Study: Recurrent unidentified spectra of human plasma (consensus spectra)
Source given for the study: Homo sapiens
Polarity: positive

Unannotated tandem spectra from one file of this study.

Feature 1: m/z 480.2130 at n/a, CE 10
{480.2124, 100}

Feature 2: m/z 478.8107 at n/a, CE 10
{478.8106, 100}
{478.9760, 2}
{478.3185, 1}

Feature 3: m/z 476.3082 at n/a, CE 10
{476.3080, 100}

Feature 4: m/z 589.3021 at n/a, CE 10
{589.3015, 100}

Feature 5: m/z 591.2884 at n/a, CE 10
{591.2880, 100}
{476.2613, 1}

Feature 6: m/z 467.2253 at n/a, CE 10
{467.2247, 100}

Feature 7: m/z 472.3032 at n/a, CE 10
{472.3032, 100}

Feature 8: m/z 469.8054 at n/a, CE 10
{469.8058, 100}
{469.2930, 3}
{468.9594, 3}
{469.9599, 3}
{468.7933, 2}
{470.0537, 2}
{469.5550, 1}
{469.2985, 1}

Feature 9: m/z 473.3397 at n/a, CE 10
{473.3396, 100}

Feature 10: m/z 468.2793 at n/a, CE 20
{468.2792, 100}

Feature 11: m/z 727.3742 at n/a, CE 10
{727.7083, 100}
{727.3742, 87}

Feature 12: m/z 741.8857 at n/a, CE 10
{742.1359, 100}
{741.8854, 65}

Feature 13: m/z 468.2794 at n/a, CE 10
{468.2792, 100}

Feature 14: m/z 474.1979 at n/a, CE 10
{474.1977, 100}
{473.2602, 2}
{473.4512, 1}
{473.5137, 1}
{473.6507, 1}
{473.8508, 1}

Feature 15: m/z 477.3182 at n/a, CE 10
{477.3184, 100}
{476.3438, 1}

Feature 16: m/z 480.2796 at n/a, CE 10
{480.2793, 100}
{479.8199, 3}

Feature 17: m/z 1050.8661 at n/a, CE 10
{1051.2000, 100}
{1050.8660, 57}

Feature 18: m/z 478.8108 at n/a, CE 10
{478.8106, 100}
{469.8046, 2}
{470.3066, 1}

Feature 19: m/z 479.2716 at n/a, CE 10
{479.2715, 100}

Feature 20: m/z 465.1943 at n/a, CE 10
{465.1940, 100}

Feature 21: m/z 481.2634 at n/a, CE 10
{481.2633, 100}
{480.3142, 4}
{480.8135, 2}

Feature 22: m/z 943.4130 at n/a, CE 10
{943.4120, 100}

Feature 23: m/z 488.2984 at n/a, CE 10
{488.2984, 100}
{488.2675, 1}

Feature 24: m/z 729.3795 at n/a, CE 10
{729.7130, 100}
{729.3790, 93}

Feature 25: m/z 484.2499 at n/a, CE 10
{484.2485, 100}
{484.5001, 98}
{483.9387, 9}
{483.7422, 1}
{483.9857, 1}

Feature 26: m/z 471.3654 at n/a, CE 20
{471.3654, 100}

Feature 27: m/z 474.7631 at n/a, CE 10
{474.7636, 100}
{470.7582, 1}

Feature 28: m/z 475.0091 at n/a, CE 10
{475.0091, 100}
{475.2598, 99}
{474.4670, 1}
{474.7617, 1}

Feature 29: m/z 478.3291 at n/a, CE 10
{478.3290, 100}

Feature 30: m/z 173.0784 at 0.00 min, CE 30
{90.9030, 100}
{173.0784, 99}
{149.9403, 64}
{131.9740, 53}
{122.0190, 50}
{72.9368, 49}
{148.9769, 49}
{90.9475, 42}
{84.9595, 37}
{125.9608, 34}
{56.9644, 33}
{89.9395, 33}
{107.9502, 33}
{131.9296, 31}

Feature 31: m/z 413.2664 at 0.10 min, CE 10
{413.2659, 100}
{397.2950, 1}
{271.1534, 1}

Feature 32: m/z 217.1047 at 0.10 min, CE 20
{217.1047, 100}
{176.9718, 6}
{114.9712, 3}
{194.9824, 3}
{194.9434, 2}
{80.9475, 2}
{84.9594, 2}
{72.0804, 1}
{200.1280, 1}
{172.9773, 1}
{198.1125, 1}
{199.9963, 1}
{153.9366, 1}
{155.0702, 1}

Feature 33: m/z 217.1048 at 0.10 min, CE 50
{56.9644, 100}
{55.9340, 69}
{84.9594, 52}
{194.9433, 44}
{114.9713, 26}
{90.9474, 24}
{55.0539, 19}
{91.0539, 17}
{102.9700, 15}
{72.9368, 15}
{51.9396, 14}
{108.9580, 11}
{72.0804, 10}
{70.0648, 10}

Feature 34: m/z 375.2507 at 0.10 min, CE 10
{375.2502, 100}
{284.8900, 4}
{335.1664, 4}
{302.9007, 1}
{334.1579, 1}
{333.8513, 1}
{334.9126, 1}
{352.9236, 1}

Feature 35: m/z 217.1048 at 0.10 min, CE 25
{217.1048, 100}
{114.9712, 10}
{176.9718, 6}
{194.9433, 6}
{84.9594, 4}
{194.9823, 3}
{80.9475, 2}
{72.0804, 2}
{200.1280, 2}
{199.9964, 2}
{56.9643, 2}
{132.9818, 1}
{102.9699, 1}
{155.0701, 1}

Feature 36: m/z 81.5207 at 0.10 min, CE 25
{56.9649, 100}
{53.0387, 5}
{79.0544, 3}

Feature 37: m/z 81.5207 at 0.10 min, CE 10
{79.0180, 100}
{56.9649, 89}
{70.0127, 11}

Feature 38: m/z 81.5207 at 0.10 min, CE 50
{56.9649, 100}
{63.9424, 21}
{53.0387, 16}
{67.0417, 12}
{54.0339, 7}
{79.0543, 5}
{60.9577, 4}
{55.0543, 3}

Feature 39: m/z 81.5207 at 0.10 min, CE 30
{56.9649, 100}
{53.0387, 6}
{79.0543, 4}

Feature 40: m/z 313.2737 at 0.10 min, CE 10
{313.2732, 100}
{248.9003, 10}
{266.9107, 7}
{91.0542, 5}
{149.0232, 3}
{285.2786, 2}
{205.0857, 2}
{295.2263, 2}
{239.2365, 2}
{308.9001, 1}
{271.9160, 1}
{230.8897, 1}
{289.8857, 1}
{294.9274, 1}

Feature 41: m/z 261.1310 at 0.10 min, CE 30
{261.1309, 100}
{237.9082, 6}
{84.9595, 5}
{193.9184, 2}
{175.9078, 2}
{220.9059, 2}
{255.9188, 2}
{102.9701, 2}
{120.0805, 1}
{56.9646, 1}
{57.0696, 1}
{210.9212, 1}
{121.1009, 1}
{120.9806, 1}

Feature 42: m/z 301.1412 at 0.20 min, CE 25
{301.1414, 100}
{189.0157, 47}
{72.0809, 38}
{89.0598, 38}
{246.8887, 26}
{157.1335, 26}
{133.0859, 23}
{171.0052, 20}
{185.1282, 19}
{254.8880, 18}
{246.9245, 16}
{117.1022, 12}
{192.9147, 12}
{86.0964, 9}

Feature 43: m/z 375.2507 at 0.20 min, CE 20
{375.2503, 100}
{335.1668, 4}
{284.8902, 4}
{72.0797, 2}
{80.9469, 2}
{230.9157, 2}
{333.8518, 2}
{353.1268, 1}
{302.9012, 1}
{334.1581, 1}
{353.1989, 1}
{90.9755, 1}
{264.8722, 1}
{232.9274, 1}

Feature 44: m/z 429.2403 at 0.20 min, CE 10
{429.2393, 100}
{81.0699, 1}

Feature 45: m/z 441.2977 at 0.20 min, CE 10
{441.2960, 100}
{315.1795, 8}
{226.9500, 1}
{133.0843, 1}

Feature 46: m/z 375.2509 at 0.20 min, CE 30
{375.2504, 100}
{230.9161, 8}
{72.0798, 7}
{80.9469, 5}
{335.1668, 4}
{333.8511, 2}
{249.1092, 2}
{202.9208, 2}
{82.9437, 2}
{135.0028, 2}
{232.9278, 2}
{90.9754, 1}
{347.8574, 1}
{90.0903, 1}

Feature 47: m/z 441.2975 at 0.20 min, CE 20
{441.2971, 100}
{315.1796, 5}
{89.0586, 3}
{133.0849, 3}
{165.0899, 3}
{315.1566, 2}
{209.1161, 2}
{271.1533, 2}
{291.2308, 2}
{80.9466, 1}
{90.9754, 1}
{71.0845, 1}
{121.0634, 1}
{395.2455, 1}

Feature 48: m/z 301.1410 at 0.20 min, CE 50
{84.9592, 100}
{56.9644, 75}
{192.9146, 72}
{86.0960, 63}
{72.0803, 62}
{176.9379, 44}
{226.8934, 31}
{102.9698, 28}
{55.0537, 25}
{81.0695, 25}
{89.0593, 25}
{57.0694, 21}
{120.9804, 21}
{194.9488, 20}

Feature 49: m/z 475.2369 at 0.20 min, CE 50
{56.9651, 100}
{197.0122, 93}
{241.0021, 68}
{215.0228, 54}
{205.1113, 44}
{222.9915, 24}
{309.1375, 17}
{223.1217, 12}
{179.0017, 11}
{327.1479, 8}
{57.0701, 7}
{203.0957, 7}
{187.1006, 7}
{71.0858, 6}

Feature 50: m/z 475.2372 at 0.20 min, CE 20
{353.1270, 100}
{335.1165, 53}
{475.2384, 19}
{354.1304, 12}
{381.1219, 12}
{363.1115, 11}
{241.0021, 8}
{336.1202, 7}
{268.9969, 6}
{371.1378, 5}
{222.9915, 4}
{317.1064, 4}

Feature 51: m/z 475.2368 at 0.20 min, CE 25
{353.1270, 100}
{335.1165, 56}
{241.0019, 22}
{354.1305, 12}
{222.9914, 8}
{336.1199, 6}
{317.1062, 4}
{371.1376, 4}

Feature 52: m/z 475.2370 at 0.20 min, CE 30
{353.1271, 100}
{241.0021, 57}
{335.1166, 55}
{222.9915, 21}
{309.1372, 12}
{354.1300, 11}
{336.1191, 6}
{197.0120, 5}
{71.0857, 5}
{327.1475, 5}
{205.1111, 5}
{371.1379, 4}
{242.0051, 4}
{317.1063, 3}

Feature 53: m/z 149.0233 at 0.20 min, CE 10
{149.0233, 100}
{121.0285, 1}
{130.9665, 1}

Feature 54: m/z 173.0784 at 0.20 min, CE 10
{173.0784, 100}
{148.9769, 2}
{149.9403, 1}
{130.9663, 1}
{131.9296, 1}
{130.0393, 1}
{84.9595, 1}
{149.9608, 1}
{150.0140, 1}

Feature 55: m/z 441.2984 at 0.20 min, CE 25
{441.2974, 100}
{315.1562, 5}
{133.0847, 5}
{89.0584, 5}
{121.0637, 4}
{165.0897, 4}
{80.9462, 3}
{71.0840, 2}
{135.0014, 2}
{85.0996, 2}
{90.9751, 2}
{271.1534, 2}
{209.1162, 2}
{315.1791, 1}

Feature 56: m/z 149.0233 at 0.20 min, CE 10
{149.0233, 100}
{130.9665, 2}
{121.0285, 1}

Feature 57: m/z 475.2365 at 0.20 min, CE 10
{475.2370, 100}
{381.1221, 6}
{353.1268, 5}
{363.1119, 5}
{335.1171, 3}

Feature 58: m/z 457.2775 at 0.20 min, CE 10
{457.2767, 100}
{441.3201, 5}
{428.8931, 3}
{421.7953, 2}
{80.9457, 2}

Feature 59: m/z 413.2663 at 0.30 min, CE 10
{413.2661, 100}

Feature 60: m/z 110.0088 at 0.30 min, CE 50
{105.0034, 100}
{72.9373, 61}
{90.9478, 45}
{86.9929, 36}
{68.9823, 19}
{65.0388, 18}
{55.9346, 13}
{67.0418, 9}
{99.9482, 7}
{100.0245, 6}
{80.0496, 4}
{82.0653, 4}
{70.9420, 4}
{55.0544, 3}

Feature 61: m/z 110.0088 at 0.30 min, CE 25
{105.0034, 100}
{86.9929, 57}
{100.0245, 47}
{68.9823, 26}
{82.0139, 13}

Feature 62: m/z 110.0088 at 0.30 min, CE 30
{105.0034, 100}
{86.9928, 50}
{100.0245, 30}
{68.9823, 22}
{82.0139, 8}

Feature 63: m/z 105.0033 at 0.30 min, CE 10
{105.0034, 100}
{86.9928, 41}
{68.9823, 8}
{81.0144, 7}
{79.0180, 4}
{85.9632, 2}
{86.9559, 2}
{90.0197, 2}
{72.0091, 2}
{84.9598, 2}
{81.0332, 2}

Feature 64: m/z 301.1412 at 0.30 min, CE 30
{72.0809, 100}
{89.0598, 67}
{157.1336, 63}
{192.9149, 48}
{86.0966, 44}
{189.0157, 36}
{301.1417, 30}
{84.9598, 29}
{246.8888, 27}
{133.0860, 25}
{185.1282, 21}
{57.0701, 20}
{254.8875, 20}
{246.9243, 18}

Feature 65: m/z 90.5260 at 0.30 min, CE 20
{79.0180, 100}
{70.0128, 50}
{77.0130, 33}
{56.9650, 32}
{68.0077, 26}
{72.0810, 11}
{72.9373, 6}
{74.9756, 4}
{61.0398, 3}

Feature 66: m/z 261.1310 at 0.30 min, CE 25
{261.1309, 100}
{237.9083, 3}
{84.9594, 1}
{255.9187, 1}
{220.9060, 1}
{80.9474, 1}

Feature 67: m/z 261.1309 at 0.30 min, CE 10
{261.1308, 100}
{237.9082, 3}
{255.9187, 1}
{135.0024, 1}

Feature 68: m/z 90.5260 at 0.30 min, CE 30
{56.9650, 100}
{77.0129, 47}
{68.0076, 13}
{72.0810, 10}
{79.0180, 8}
{72.9373, 7}
{74.9755, 4}

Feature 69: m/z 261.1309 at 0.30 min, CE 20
{261.1308, 100}
{237.9082, 2}
{255.9187, 1}
{220.9058, 1}
{135.0025, 1}

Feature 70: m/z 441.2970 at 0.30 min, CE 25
{441.2975, 100}
{346.7854, 9}
{413.8105, 8}
{418.7694, 8}
{84.9597, 7}
{315.1580, 7}
{336.8025, 6}
{323.8150, 5}
{338.8030, 5}
{395.8002, 5}
{400.7970, 5}
{165.0909, 4}
{280.8677, 4}
{318.7920, 4}

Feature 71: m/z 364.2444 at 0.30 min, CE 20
{364.2442, 100}
{232.9282, 33}
{214.9176, 28}
{346.9083, 8}
{250.9387, 7}
{233.9316, 6}
{215.9210, 5}
{328.8977, 5}
{216.9505, 2}
{341.2360, 1}
{216.9121, 1}
{251.9421, 1}
{234.9611, 1}

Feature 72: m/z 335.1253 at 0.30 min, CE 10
{335.1253, 100}
{90.9756, 15}
{220.9337, 12}
{316.8760, 9}
{306.8908, 8}
{317.9002, 8}
{317.0204, 8}
{149.0224, 7}
{232.9275, 7}
{284.9380, 6}
{313.2049, 6}
{274.9493, 6}
{288.8799, 5}
{316.9853, 5}

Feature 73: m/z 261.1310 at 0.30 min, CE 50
{84.9594, 100}
{56.9644, 91}
{55.9340, 42}
{102.9699, 30}
{165.9233, 25}
{91.0539, 19}
{120.9805, 19}
{93.0695, 19}
{55.0539, 18}
{79.0539, 17}
{81.0695, 17}
{90.9474, 16}
{210.9214, 16}
{67.0539, 16}

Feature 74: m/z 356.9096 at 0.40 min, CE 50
{90.9763, 100}

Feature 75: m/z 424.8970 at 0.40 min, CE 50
{90.9762, 100}

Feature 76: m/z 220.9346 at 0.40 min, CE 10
{90.9765, 100}
{220.9346, 15}

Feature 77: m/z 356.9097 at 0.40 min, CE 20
{220.9344, 100}
{288.9219, 61}
{90.9763, 34}

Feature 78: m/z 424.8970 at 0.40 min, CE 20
{288.9218, 100}
{220.9343, 60}
{90.9763, 19}
{289.9253, 3}

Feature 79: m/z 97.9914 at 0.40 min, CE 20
{56.9649, 100}

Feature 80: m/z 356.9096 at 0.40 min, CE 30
{90.9762, 100}
{220.9344, 63}

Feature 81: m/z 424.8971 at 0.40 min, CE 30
{220.9343, 100}
{90.9761, 79}
{288.9218, 14}

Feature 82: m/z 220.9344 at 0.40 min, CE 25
{90.9766, 100}

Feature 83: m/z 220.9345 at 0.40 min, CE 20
{90.9766, 100}

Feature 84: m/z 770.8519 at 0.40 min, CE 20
{226.9514, 100}
{362.9262, 66}
{430.9136, 37}
{294.9388, 9}
{158.9639, 7}
{90.9764, 3}

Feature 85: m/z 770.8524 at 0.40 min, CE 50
{90.9765, 100}
{158.9639, 40}
{226.9515, 6}

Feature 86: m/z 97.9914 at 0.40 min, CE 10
{56.9649, 100}

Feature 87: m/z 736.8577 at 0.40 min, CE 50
{90.9765, 100}
{226.9514, 83}
{158.9639, 67}
{191.0766, 7}
{192.0803, 4}

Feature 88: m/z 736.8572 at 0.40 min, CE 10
{226.9515, 100}
{430.9136, 35}
{362.9262, 31}
{158.9640, 14}
{498.9010, 9}
{90.9767, 7}
{566.8886, 6}
{294.9389, 4}
{634.8759, 3}

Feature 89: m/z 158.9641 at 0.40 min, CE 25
{90.9767, 100}

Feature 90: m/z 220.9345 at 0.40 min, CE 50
{90.9767, 100}
{164.9912, 48}
{163.9945, 35}
{136.9963, 33}
{135.9996, 26}
{62.9818, 26}
{155.0069, 15}
{88.9526, 14}
{192.9860, 12}
{154.0102, 11}
{56.9649, 9}
{84.9597, 9}
{191.9896, 8}
{146.9807, 6}

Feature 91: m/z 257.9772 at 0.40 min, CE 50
{84.9597, 100}
{102.9703, 22}
{160.9608, 8}
{56.9648, 8}
{120.9808, 8}
{132.9659, 7}
{178.9714, 4}
{150.9764, 3}
